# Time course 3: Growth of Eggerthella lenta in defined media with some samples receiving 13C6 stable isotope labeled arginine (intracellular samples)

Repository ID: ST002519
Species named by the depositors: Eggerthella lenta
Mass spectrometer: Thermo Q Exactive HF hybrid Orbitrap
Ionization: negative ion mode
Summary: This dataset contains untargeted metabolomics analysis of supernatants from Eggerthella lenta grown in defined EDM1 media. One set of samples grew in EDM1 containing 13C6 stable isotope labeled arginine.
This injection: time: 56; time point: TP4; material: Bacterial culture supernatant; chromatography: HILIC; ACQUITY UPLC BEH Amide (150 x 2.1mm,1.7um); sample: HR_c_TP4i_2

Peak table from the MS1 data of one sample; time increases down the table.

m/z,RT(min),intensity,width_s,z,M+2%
231.998,9.93,3.2e4,12,-,-
164.948,9.93,2.7e4,6,-,-
260.840,9.94,1.8e5,3,-,-
237.888,9.94,1.7e5,5,-,-
179.883,9.94,1.4e5,4,-,-
195.927,9.94,1.4e5,3,-,-
261.836,9.94,1.4e5,3,-,-
97.960,9.94,1.0e5,4,-,-
276.842,9.94,9.5e4,3,-,-
176.917,9.94,9.5e4,3,-,-
257.845,9.94,8.5e4,3,-,-
314.877,9.94,7.6e4,3,-,-
79.957,9.94,4.7e4,4,-,-
251.904,9.94,3.5e4,3,-,-
218.905,9.94,3.5e4,5,-,-
336.859,9.94,3.3e4,4,-,-
238.888,9.94,3.1e4,4,-,-
251.868,9.94,2.9e4,4,-,-
346.814,9.94,2.4e4,3,-,-
157.931,9.94,2.3e4,10,-,-
189.932,9.94,2.2e4,29,-,-
249.942,9.94,1.5e4,13,-,-
101.934,9.96,7.4e4,27,-,-
197.886,9.96,7.2e4,4,-,-
174.938,9.96,2.3e4,4,-,-
262.836,9.96,1.7e4,3,-,-
180.883,9.96,1.5e4,4,-,-
198.881,9.96,1.5e4,4,-,-
294.862,9.97,8.6e4,6,1,-
314.887,9.97,4.3e4,4,-,-
153.869,9.97,4.0e4,19,-,-
185.948,9.97,3.9e4,25,-,-
186.934,9.97,3.3e4,30,-,-
217.854,9.97,3.0e4,14,-,-
336.869,9.97,2.7e4,5,-,-
214.860,9.97,2.1e4,6,-,-
111.947,9.97,1.5e4,7,-,-
292.914,9.97,1.5e4,7,-,-
229.937,9.98,1.7e5,31,-,-
216.854,9.98,1.2e5,18,-,-
216.919,9.98,1.1e5,10,-,-
314.896,9.98,6.8e4,12,-,-
259.849,9.98,5.1e4,7,-,-
188.942,9.98,4.8e4,30,-,-
215.869,9.98,3.4e4,10,-,-
102.932,9.98,2.2e4,22,-,-
316.844,9.98,2.1e4,7,-,-
155.866,9.98,2.0e4,20,-,-
143.952,9.98,1.8e4,19,-,-
434.855,9.98,1.5e4,5,-,-
142.944,9.98,1.4e4,24,-,-
276.852,9.99,2.6e4,5,-,-
336.878,9.99,2.3e4,13,-,-
161.914,10.00,1.3e5,21,-,-
296.820,10.00,5.9e4,8,1,-
412.872,10.00,1.6e4,5,-,-
145.942,10.00,1.5e4,30,-,-
181.938,10.02,5.1e4,15,-,-
91.000,10.02,2.0e4,9,-,-
130.051,10.06,1.4e5,6,-,-
135.895,10.06,1.9e4,25,-,-
117.929,10.07,1.3e5,6,-,-
176.936,10.07,1.0e5,20,-,-
292.924,10.07,6.5e4,16,-,-
90.988,10.07,4.9e4,16,-,-
61.980,10.07,2.7e4,6,-,-
210.950,10.07,1.8e4,25,-,-
116.996,10.07,1.5e4,34,-,-
314.906,10.08,9.1e4,22,-,-
412.884,10.08,4.6e4,18,-,-
116.906,10.08,1.8e4,7,-,-
195.906,10.08,1.7e4,42,-,-
116.953,10.08,1.6e4,8,-,-
154.905,10.08,1.4e4,19,-,-
311.002,10.09,1.8e5,8,1,8
158.979,10.09,1.7e5,31,1,15
216.929,10.09,1.3e5,26,-,-
194.906,10.09,1.0e5,27,-,-
99.926,10.09,9.7e4,46,-,-
145.924,10.09,8.6e4,62,-,-
113.926,10.09,7.4e4,56,-,-
114.934,10.09,6.3e4,38,-,-
213.880,10.09,4.6e4,27,-,-
117.919,10.09,4.1e4,56,-,-
160.936,10.09,3.6e4,47,-,-
118.924,10.09,1.5e4,43,-,-
193.070,10.09,1.3e4,26,-,-
116.921,10.11,1.4e5,36,-,-
118.051,10.11,1.4e5,14,-,-
134.895,10.11,1.2e5,26,-,-
248.922,10.11,8.9e4,19,-,-
136.892,10.11,3.8e4,24,-,-
162.914,10.11,1.7e4,14,-,-
262.922,10.11,1.5e4,16,-,-
296.872,10.11,1.4e4,18,-,-
132.946,10.11,1.3e4,20,-,-
414.831,10.11,1.3e4,24,-,-
142.929,10.12,3.8e4,56,-,-
96.988,10.12,3.5e4,8,-,-
61.997,10.12,3.1e4,30,-,-
116.952,10.12,2.0e4,47,-,-
444.820,10.12,1.6e4,19,-,-
346.843,10.14,1.7e4,27,-,-
154.928,10.14,1.6e4,22,-,-
116.905,10.16,1.9e4,26,-,-
96.966,10.16,1.4e4,15,-,-
266.882,10.16,1.4e4,24,-,-
91.019,10.17,4.4e4,6,-,-
130.051,10.19,1.7e5,12,-,-
111.020,10.19,1.4e5,9,-,-
102.020,10.19,1.2e5,10,-,-
284.916,10.19,3.3e4,23,-,-
199.851,10.19,1.6e4,19,-,-
90.988,10.20,4.3e4,5,-,-
434.866,10.20,2.2e4,23,-,-
177.903,10.20,1.7e4,39,-,-
91.020,10.22,4.8e4,15,-,-
215.877,10.22,1.8e4,28,-,-
466.802,10.24,1.3e4,23,-,-
181.947,10.25,5.7e4,27,-,-
316.854,10.25,3.3e4,28,-,-
336.888,10.26,4.1e4,22,-,-
96.972,10.26,3.5e4,5,-,-
115.923,10.26,1.7e4,24,-,-
236.888,10.26,1.4e4,31,-,-
117.929,10.33,1.1e5,7,-,-
102.020,10.33,1.1e5,11,-,-
78.959,10.34,1.5e5,7,-,-
201.906,10.34,1.9e4,24,-,-
243.900,10.34,1.6e4,21,-,-
91.000,10.34,1.4e4,7,-,-
130.051,10.38,1.4e5,7,-,-
118.051,10.38,1.3e5,9,-,-
96.960,10.41,1.0e5,34,-,-
119.947,10.41,2.0e4,43,-,-
111.020,10.42,1.3e5,14,-,-
118.051,10.45,1.2e5,2,-,-
129.056,10.45,8.3e4,17,-,-
91.020,10.45,4.6e4,11,-,-
278.899,10.45,3.8e4,35,-,-
91.000,10.45,1.7e4,11,-,-
346.887,10.45,1.4e4,33,-,-
132.868,10.46,5.2e4,23,-,-
330.871,10.46,1.5e4,29,-,-
243.918,10.46,1.4e4,36,-,-
111.020,10.50,1.2e5,4,-,-
117.929,10.50,8.0e4,5,-,-
294.915,10.50,2.0e4,44,-,-
223.909,10.50,1.3e4,22,-,-
176.960,10.53,1.9e4,33,-,-
300.881,10.53,1.4e4,17,-,-
378.868,10.53,1.3e4,25,-,-
130.051,10.54,1.4e5,13,-,-
118.051,10.54,1.2e5,11,-,-
175.960,10.54,5.2e4,40,-,-
178.949,10.54,3.2e4,38,-,-
174.998,10.54,2.0e4,34,-,-
226.928,10.55,8.2e4,34,-,-
99.926,10.55,7.8e4,11,-,-
163.897,10.55,2.4e4,50,-,-
310.880,10.55,2.2e4,21,-,-
164.927,10.55,1.7e4,31,-,-
372.902,10.57,1.6e4,26,-,-
316.897,10.59,2.0e4,33,-,-
174.913,10.59,1.7e4,44,-,-
100.934,10.61,1.7e5,4,-,-
208.917,10.61,2.5e4,36,-,-
304.914,10.62,4.4e4,28,-,-
191.946,10.63,2.7e4,53,-,-
322.887,10.63,1.3e4,27,-,-
118.051,10.70,1.2e5,6,-,-
174.915,10.70,1.9e4,26,-,-
98.025,10.73,8.9e4,38,-,-
242.944,10.73,5.5e4,42,-,-
173.926,10.74,2.1e5,51,-,-
130.051,10.74,1.5e5,9,-,-
100.934,10.74,1.4e5,17,-,-
118.051,10.74,1.4e5,17,-,-
116.072,10.74,1.2e5,104,-,-
102.020,10.74,1.1e5,18,-,-
129.056,10.74,1.1e5,27,-,-
116.921,10.74,4.6e4,21,-,-
202.929,10.74,4.2e4,50,-,-
146.961,10.74,4.0e4,33,-,-
248.910,10.74,3.9e4,37,-,-
310.931,10.74,1.7e4,51,-,-
394.840,10.74,1.7e4,47,-,-
192.900,10.74,1.5e4,61,-,-
111.020,10.75,1.5e5,11,-,-
129.976,10.75,5.5e4,33,-,-
320.887,10.75,4.7e4,40,-,-
326.853,10.75,2.4e4,31,-,-
96.988,10.76,1.7e4,14,-,-
175.000,10.76,1.5e4,9,-,-
111.020,10.82,1.4e5,12,-,-
91.020,10.82,4.6e4,10,-,-
61.997,10.82,2.2e4,32,-,-
117.042,10.82,1.3e4,14,-,-
130.051,10.87,1.2e5,4,-,-
91.019,10.94,4.5e4,10,-,-
